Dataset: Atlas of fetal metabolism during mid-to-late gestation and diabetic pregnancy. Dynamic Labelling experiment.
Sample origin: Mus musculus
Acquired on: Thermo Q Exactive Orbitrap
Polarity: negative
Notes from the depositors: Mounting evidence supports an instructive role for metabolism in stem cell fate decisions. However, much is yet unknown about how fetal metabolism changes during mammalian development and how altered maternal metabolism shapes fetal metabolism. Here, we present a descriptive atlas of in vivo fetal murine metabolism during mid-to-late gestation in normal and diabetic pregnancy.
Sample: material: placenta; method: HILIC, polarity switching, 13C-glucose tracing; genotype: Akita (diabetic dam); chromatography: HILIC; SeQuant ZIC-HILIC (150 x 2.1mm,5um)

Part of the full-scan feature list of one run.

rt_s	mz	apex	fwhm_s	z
1373	140.0450	1.2e5	148	-
1373	81.0444	1.2e5	216	-
1373	176.0451	1.1e5	72	-
1373	161.0454	1.1e5	154	-
1373	189.0768	1.1e5	232	-
1373	240.9486	1.1e5	47	-
1373	306.9205	1.1e5	50	-
1373	844.7178	1.0e5	17	-
1373	75.0073	1.0e5	170	-
1373	791.7358	1.0e5	13	-
1373	151.0498	9.9e4	76	-
1373	116.0239	9.8e4	180	-
1373	100.0001	9.5e4	27	-
1373	149.0341	9.4e4	118	-
1373	112.0389	9.1e4	216	-
1373	897.7007	9.1e4	13	-
1373	877.7039	8.9e4	13	-
1373	205.0718	8.7e4	134	-
1373	177.9456	8.7e4	13	-
1373	162.0294	8.3e4	82	-
1373	153.0290	8.3e4	128	-
1373	135.0549	8.3e4	272	-
1373	94.0284	7.9e4	174	-
1373	372.8917	7.6e4	57	-
1373	135.0297	7.6e4	115	-
1373	111.0549	7.6e4	213	-
1373	126.0294	7.3e4	138	-
1373	155.0447	7.2e4	151	-
1373	122.9615	6.8e4	20	-
1373	108.0552	6.8e4	151	-
1373	177.0768	6.7e4	288	-
1373	112.0025	6.4e4	69	-
1373	154.0607	6.4e4	157	-
1373	158.0344	6.1e4	95	-
1373	190.9535	5.9e4	23	-
1373	122.0233	5.8e4	115	-
1373	127.0134	5.6e4	112	-
1373	174.0658	5.5e4	180	-
1373	214.0723	5.4e4	226	-
1373	159.0297	5.3e4	148	-
1373	453.8481	5.3e4	27	-
1373	132.0188	5.1e4	148	-
1373	94.0032	4.9e4	69	-
1373	908.7000	4.7e4	13	-
1373	526.8258	4.7e4	13	-
1373	368.3821	4.6e4	27	-
1373	190.0721	4.5e4	285	-
1373	218.0671	4.3e4	105	-
1373	314.8988	4.3e4	23	-
1373	163.0498	4.2e4	72	-
1373	348.3863	4.2e4	23	-
1373	124.0136	4.2e4	59	-
1373	172.0614	4.1e4	340	-
1373	85.0393	3.9e4	79	-
1373	87.0549	3.8e4	196	-
1373	122.9617	3.7e4	65	-
1373	188.0452	3.7e4	62	-
1373	248.0784	3.6e4	40	-
1373	141.0654	3.6e4	157	-
1373	401.3678	3.6e4	16	-
1373	232.0827	3.6e4	66	-
1373	244.0829	3.4e4	66	-
1373	221.0667	3.4e4	128	-
1373	228.0878	3.3e4	259	-
1373	115.0134	3.3e4	108	-
1373	207.0875	3.1e4	176	-
1373	191.0924	2.9e4	147	-
1373	195.0510	2.9e4	66	-
1373	115.0287	2.9e4	258	-
1373	196.0714	2.9e4	108	-
1373	84.0189	2.7e4	111	-
1373	124.0006	2.7e4	100	-
1373	117.0443	2.7e4	144	-
1373	203.0924	2.6e4	360	-
1373	160.0614	2.5e4	79	-
1373	106.0158	2.5e4	98	-
1373	174.0295	2.4e4	141	-
1373	246.0985	2.1e4	173	-
1376	120.0552	2.0e5	376	-
1376	272.9209	1.6e5	30	-
1376	211.9516	1.5e5	58	-
1376	133.0504	1.4e5	285	-
1376	171.0662	1.3e5	403	-
1376	246.9413	1.3e5	20	-
1376	253.9260	1.2e5	248	-
1376	157.0505	1.2e5	285	-
1376	159.0662	1.1e5	337	-
1376	293.9186	9.8e4	61	-
1376	82.9731	9.6e4	23	-
1376	256.9257	9.6e4	33	-
1376	147.0661	9.5e4	305	-
1376	187.9539	9.1e4	20	-
1376	100.0389	7.5e4	141	-
1376	82.0396	7.4e4	236	-
1376	243.9177	7.1e4	13	-
1376	115.0498	6.5e4	177	-
1376	204.9692	5.8e4	20	-
1376	186.0771	5.7e4	82	-
1376	280.9413	5.3e4	50	-
1376	146.0709	5.3e4	380	-
1376	227.9466	5.3e4	26	-
1376	296.9180	4.2e4	20	-
1376	173.0818	4.0e4	344	-
1376	198.0772	4.0e4	383	-
1376	277.1830	4.0e4	20	-
1376	178.9326	3.8e4	27	-
1376	270.9414	3.7e4	33	-
1376	118.0032	3.6e4	30	-
1376	362.8895	3.5e4	20	-
1376	134.0709	3.5e4	252	-
1376	136.0389	3.1e4	222	-
1376	135.0661	3.0e4	193	-
1376	119.0599	2.9e4	173	-
1376	438.8633	2.9e4	64	-
1376	346.9126	2.9e4	60	-
1376	196.9544	2.5e4	255	-
1376	204.0877	2.4e4	278	-
1380	156.9534	2.0e5	17	-
1380	473.2805	1.6e5	10	-
1380	269.2476	1.5e5	13	-
1380	241.2161	1.4e5	10	-
1380	265.1471	1.2e5	10	-
1380	434.8534	9.1e4	13	-
1380	94.9818	8.2e4	13	-
1380	297.2424	8.0e4	17	-
1380	216.9330	7.4e4	20	-
1380	299.2579	7.0e4	10	-
1380	540.8173	5.7e4	23	-
1380	384.8742	4.6e4	43	-
1380	126.9035	3.8e4	78	-
1380	331.8924	3.7e4	13	-
1380	210.0772	3.0e4	43	-
1383	176.9402	1.9e5	17	-
1383	377.9814	1.9e5	23	-
1383	226.1799	1.8e5	13	-
1383	170.1171	1.6e5	20	-
1383	77.9681	1.5e5	17	-
1383	292.1908	1.5e5	13	-
1383	220.1456	1.4e5	13	-
1383	221.1534	1.4e5	13	-
1383	109.9405	1.3e5	17	-
1383	96.9834	1.3e5	17	-
1383	234.9435	1.2e5	17	-
1383	417.9738	1.1e5	23	-
1383	290.0282	1.1e5	23	-
1383	78.9654	1.0e5	13	-
1383	139.9366	8.8e4	10	-
1383	483.9450	8.0e4	23	-
1383	272.0175	7.0e4	20	-
1383	381.2018	6.9e4	13	-
1383	186.1121	6.6e4	13	-
1383	300.9155	6.6e4	26	-
1383	207.1378	6.3e4	13	-
1383	111.9359	6.0e4	17	-
1383	253.1435	5.6e4	13	-
1383	98.9505	5.5e4	10	-
1383	167.0523	3.2e4	37	-
1383	406.8789	3.2e4	13	-
1383	340.9077	3.1e4	17	-
1383	274.9364	2.4e4	17	-
1386	114.9348	1.6e5	20	-
1386	235.1803	1.6e5	17	-
1386	331.2662	1.5e5	13	1
1386	133.0643	1.0e5	13	-
1386	116.9329	7.4e4	17	-
1386	108.0203	4.5e4	20	-
1386	166.0472	2.0e4	41	-
1389	332.8996	3.1e4	50	-
1389	185.9699	1.3e4	24	-
1389	253.0854	1.3e4	21	-
1393	163.1112	8.9e4	13	-
1393	685.7720	7.5e4	261	-
1393	228.9188	3.5e4	65	-
1393	228.9215	3.2e4	14	-
1393	183.0800	2.6e4	13	-
1393	181.0855	1.0e4	20	-
1396	172.9623	1.8e4	204	-
1396	719.2593	1.3e4	45	-
1399	791.7368	4.0e4	65	-
1399	877.7038	2.8e4	68	-
1399	666.2777	1.6e4	86	-
1399	408.8825	1.4e4	113	-
1403	228.9424	3.3e4	45	-
1403	120.9949	2.7e4	89	-
1403	219.1127	1.4e4	14	-
1403	151.0498	1.2e4	45	-
1403	99.0073	1.0e4	31	-
1407	91.6374	1.1e4	52	-
1410	262.1439	1.3e4	174	-
1410	183.0657	1.3e4	151	-
1410	166.0166	1.2e4	28	-
1413	180.0322	3.7e4	96	-
1413	341.1778	1.0e4	137	-
1417	122.9704	1.7e4	103	-
1417	152.0372	1.6e4	65	-
1417	279.9278	1.4e4	208	-
1417	94.9822	1.3e4	34	-
1417	103.0386	1.0e4	69	-
1420	220.9519	3.2e4	241	-
1420	161.0453	1.9e4	92	-
